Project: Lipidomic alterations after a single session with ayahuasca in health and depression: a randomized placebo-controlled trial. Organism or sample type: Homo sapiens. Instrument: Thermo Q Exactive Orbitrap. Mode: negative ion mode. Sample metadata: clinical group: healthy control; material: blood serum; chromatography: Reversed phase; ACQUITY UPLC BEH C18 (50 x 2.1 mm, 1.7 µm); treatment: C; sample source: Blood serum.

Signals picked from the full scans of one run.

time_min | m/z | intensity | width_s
13.32 | 260.9462 | 2.0e5 | 9
13.32 | 506.9553 | 1.7e5 | 5
13.32 | 251.0538 | 1.7e5 | 6
13.33 | 434.9323 | 4.7e5 | 15
13.33 | 574.9661 | 4.6e5 | 13
13.33 | 318.9953 | 3.9e5 | 17
13.33 | 216.9169 | 3.3e5 | 15
13.33 | 116.9286 | 3.1e5 | 93
13.33 | 519.0315 | 3.1e5 | 19
13.33 | 205.9620 | 3.1e5 | 10
13.33 | 342.9490 | 3.0e5 | 19
13.33 | 492.9615 | 2.8e5 | 9
13.33 | 241.0566 | 2.1e5 | 19
13.33 | 297.0082 | 1.7e5 | 10
13.33 | 422.9909 | 1.7e5 | 6
13.33 | 461.2393 | 1.6e5 | 8
13.34 | 254.9612 | 4.9e5 | 14
13.34 | 258.9843 | 3.8e5 | 22
13.34 | 199.0613 | 2.4e5 | 20
13.34 | 560.9889 | 2.4e5 | 7
13.34 | 367.9966 | 2.3e5 | 12
13.34 | 451.2111 | 1.6e5 | 6
13.35 | 396.9831 | 4.8e5 | 19
13.35 | 416.9740 | 3.5e5 | 20
13.35 | 424.9525 | 3.1e5 | 11
13.35 | 678.9581 | 2.3e5 | 12
13.35 | 433.9541 | 2.1e5 | 9
13.37 | 541.9734 | 4.0e5 | 17
13.37 | 523.3309 | 3.4e5 | 10
13.37 | 224.0234 | 3.2e5 | 22
13.37 | 403.2337 | 2.2e5 | 14
13.37 | 279.2330 | 2.2e5 | 4
13.37 | 592.9207 | 2.2e5 | 10
13.37 | 402.9977 | 1.9e5 | 7
13.37 | 475.2547 | 1.7e5 | 19
13.38 | 558.9881 | 4.2e5 | 14
13.38 | 183.0331 | 3.0e5 | 16
13.38 | 500.9386 | 2.3e5 | 7
13.38 | 336.9518 | 1.5e5 | 11
13.39 | 178.9783 | 5.4e5 | 44
13.39 | 300.0805 | 4.9e5 | 24
13.39 | 309.0320 | 4.5e5 | 23
13.39 | 178.9430 | 4.0e5 | 17
13.39 | 301.0022 | 2.8e5 | 24
13.39 | 386.9830 | 2.7e5 | 5
13.39 | 129.9758 | 2.5e5 | 17
13.39 | 867.5957 | 1.9e5 | 10
13.39 | 122.0613 | 1.9e5 | 10
13.40 | 656.9558 | 5.3e5 | 9
13.40 | 434.9482 | 4.3e5 | 10
13.40 | 672.9356 | 3.7e5 | 12
13.40 | 366.0338 | 3.3e5 | 17
13.40 | 171.0663 | 2.7e5 | 119
13.40 | 412.9504 | 2.4e5 | 12
13.40 | 843.6590 | 2.3e5 | 9
13.40 | 141.0617 | 1.8e5 | 12
13.41 | 596.9574 | 4.7e5 | 16
13.41 | 682.9718 | 4.6e5 | 12
13.41 | 509.0053 | 3.8e5 | 11
13.41 | 748.9210 | 3.2e5 | 14
13.41 | 576.9481 | 2.6e5 | 7
13.41 | 510.9184 | 2.4e5 | 7
13.41 | 433.0191 | 2.4e5 | 13
13.41 | 189.0073 | 2.3e5 | 19
13.41 | 785.0072 | 2.3e5 | 12
13.41 | 764.9745 | 1.8e5 | 5
13.41 | 529.0387 | 1.6e5 | 10
13.41 | 460.9732 | 1.4e5 | 6
13.43 | 754.9371 | 4.7e5 | 12
13.43 | 688.9886 | 4.7e5 | 10
13.43 | 351.0162 | 4.6e5 | 7
13.43 | 428.9150 | 4.4e5 | 12
13.43 | 427.0022 | 3.9e5 | 12
13.43 | 610.9952 | 3.8e5 | 14
13.43 | 336.9665 | 3.7e5 | 18
13.43 | 385.0023 | 3.5e5 | 19
13.43 | 650.9512 | 3.1e5 | 11
13.43 | 580.9699 | 2.7e5 | 11
13.43 | 575.9534 | 2.4e5 | 12
13.43 | 234.1579 | 1.7e5 | 10
13.44 | 238.9895 | 5.1e5 | 12
13.44 | 830.9218 | 3.9e5 | 8
13.44 | 361.9897 | 3.7e5 | 17
13.44 | 590.9398 | 3.5e5 | 14
13.44 | 216.9859 | 3.2e5 | 21
13.44 | 552.9706 | 3.1e5 | 10
13.44 | 462.9690 | 2.7e5 | 7
13.44 | 832.9126 | 2.4e5 | 10
13.44 | 346.9966 | 2.4e5 | 6
13.44 | 234.9757 | 2.2e5 | 19
13.44 | 256.9461 | 2.1e5 | 10
13.44 | 314.9279 | 1.9e5 | 13
13.44 | 135.0453 | 1.9e5 | 13
13.44 | 330.9474 | 1.5e5 | 7
13.45 | 554.9722 | 3.5e5 | 15
13.45 | 738.9595 | 3.2e5 | 13
13.45 | 518.9658 | 3.1e5 | 11
13.45 | 752.5698 | 2.7e5 | 6
13.45 | 243.0873 | 1.5e5 | 5
13.45 | 429.2493 | 1.5e5 | 17
